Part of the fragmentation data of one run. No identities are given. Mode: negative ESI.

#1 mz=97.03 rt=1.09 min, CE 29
<mz>96.82</mz><i>100</i> <mz>52.73</mz><i>3</i>

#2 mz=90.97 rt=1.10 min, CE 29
<mz>90.77</mz><i>100</i> <mz>71.98</mz><i>1</i> <mz>70.95</mz><i>1</i> <mz>58.94</mz><i>1</i>

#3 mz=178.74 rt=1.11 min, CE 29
<mz>134.80</mz><i>100</i> <mz>160.86</mz><i>11</i> <mz>142.92</mz><i>6</i> <mz>88.79</mz><i>4</i>

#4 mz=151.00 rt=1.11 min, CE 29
<mz>150.90</mz><i>100</i> <mz>99.93</mz><i>14</i> <mz>121.91</mz><i>10</i> <mz>132.18</mz><i>5</i> <mz>132.93</mz><i>5</i> <mz>130.86</mz><i>4</i> <mz>99.23</mz><i>3</i> <mz>119.01</mz><i>2</i> <mz>106.99</mz><i>2</i> <mz>135.92</mz><i>1</i> <mz>88.78</mz><i>1</i> <mz>50.74</mz><i>1</i> <mz>112.80</mz><i>1</i> <mz>107.89</mz><i>1</i> <mz>121.06</mz><i>1</i> <mz>65.01</mz><i>1</i> <mz>123.92</mz><i>1</i>

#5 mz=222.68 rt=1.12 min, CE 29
<mz>178.67</mz><i>100</i> <mz>208.83</mz><i>11</i> <mz>222.91</mz><i>11</i> <mz>209.62</mz><i>4</i> <mz>204.58</mz><i>3</i>

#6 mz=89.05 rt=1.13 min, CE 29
<mz>88.74</mz><i>100</i> <mz>87.87</mz><i>9</i>

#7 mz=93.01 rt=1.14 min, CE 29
<mz>92.82</mz><i>100</i> <mz>72.93</mz><i>1</i>

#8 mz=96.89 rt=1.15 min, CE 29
<mz>96.67</mz><i>100</i> <mz>52.63</mz><i>3</i>

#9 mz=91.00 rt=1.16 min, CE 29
<mz>90.75</mz><i>100</i> <mz>80.94</mz><i>1</i> <mz>59.91</mz><i>1</i>

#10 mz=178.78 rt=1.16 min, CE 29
<mz>134.76</mz><i>100</i> <mz>160.86</mz><i>28</i> <mz>142.96</mz><i>12</i> <mz>118.92</mz><i>9</i> <mz>88.88</mz><i>7</i> <mz>130.94</mz><i>5</i>

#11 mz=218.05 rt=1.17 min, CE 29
<mz>120.69</mz><i>100</i>

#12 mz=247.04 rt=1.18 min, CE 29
<mz>202.97</mz><i>100</i> <mz>161.06</mz><i>36</i>

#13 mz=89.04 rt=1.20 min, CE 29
<mz>88.72</mz><i>100</i> <mz>87.80</mz><i>6</i>

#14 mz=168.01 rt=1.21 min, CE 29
<mz>123.82</mz><i>100</i> <mz>147.85</mz><i>68</i>

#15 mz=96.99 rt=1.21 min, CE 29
<mz>96.68</mz><i>100</i> <mz>52.68</mz><i>2</i>

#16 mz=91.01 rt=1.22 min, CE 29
<mz>90.74</mz><i>100</i> <mz>72.97</mz><i>1</i>

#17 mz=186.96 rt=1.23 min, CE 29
<mz>124.84</mz><i>100</i> <mz>168.92</mz><i>7</i> <mz>186.93</mz><i>5</i>

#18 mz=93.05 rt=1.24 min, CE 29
<mz>92.69</mz><i>100</i> <mz>73.87</mz><i>1</i> <mz>72.88</mz><i>1</i>

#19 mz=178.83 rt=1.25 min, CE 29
<mz>134.78</mz><i>100</i> <mz>160.86</mz><i>25</i> <mz>162.84</mz><i>19</i> <mz>142.91</mz><i>12</i> <mz>118.81</mz><i>11</i> <mz>88.72</mz><i>10</i> <mz>112.89</mz><i>4</i> <mz>130.78</mz><i>3</i>

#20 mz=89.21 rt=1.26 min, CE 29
<mz>60.89</mz><i>100</i> <mz>78.06</mz><i>55</i> <mz>76.04</mz><i>48</i>

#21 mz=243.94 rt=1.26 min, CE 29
<mz>225.90</mz><i>100</i> <mz>163.93</mz><i>62</i> <mz>117.94</mz><i>59</i> <mz>95.65</mz><i>50</i> <mz>226.97</mz><i>12</i> <mz>198.03</mz><i>10</i> <mz>161.98</mz><i>6</i> <mz>118.82</mz><i>6</i> <mz>165.08</mz><i>5</i> <mz>181.87</mz><i>4</i> <mz>80.77</mz><i>4</i>

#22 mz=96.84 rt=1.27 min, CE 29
<mz>96.66</mz><i>100</i> <mz>52.66</mz><i>3</i>

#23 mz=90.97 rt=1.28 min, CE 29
<mz>90.86</mz><i>100</i> <mz>89.83</mz><i>9</i>

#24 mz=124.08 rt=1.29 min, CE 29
<mz>61.78</mz><i>100</i> <mz>79.74</mz><i>55</i> <mz>123.80</mz><i>27</i> <mz>79.13</mz><i>19</i> <mz>104.81</mz><i>10</i>

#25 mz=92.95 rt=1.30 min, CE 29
<mz>92.73</mz><i>100</i> <mz>58.93</mz><i>1</i>

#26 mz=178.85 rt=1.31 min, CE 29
<mz>134.70</mz><i>100</i> <mz>160.89</mz><i>25</i> <mz>142.87</mz><i>11</i> <mz>88.72</mz><i>6</i> <mz>118.86</mz><i>6</i>

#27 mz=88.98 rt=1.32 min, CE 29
<mz>88.80</mz><i>100</i> <mz>87.88</mz><i>9</i>

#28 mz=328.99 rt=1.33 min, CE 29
<mz>285.03</mz><i>100</i>

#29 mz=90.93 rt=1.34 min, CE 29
<mz>90.84</mz><i>100</i> <mz>87.87</mz><i>1</i>

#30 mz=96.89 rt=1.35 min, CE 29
<mz>96.74</mz><i>100</i> <mz>52.69</mz><i>2</i>

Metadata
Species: Nicotiana tabacum
Material: leaf
Method: LC-MS negative ion mode, Thermo LTQ
Strain: White Burley
Study: M-CMV infected Nicotiana tabacum
Accession: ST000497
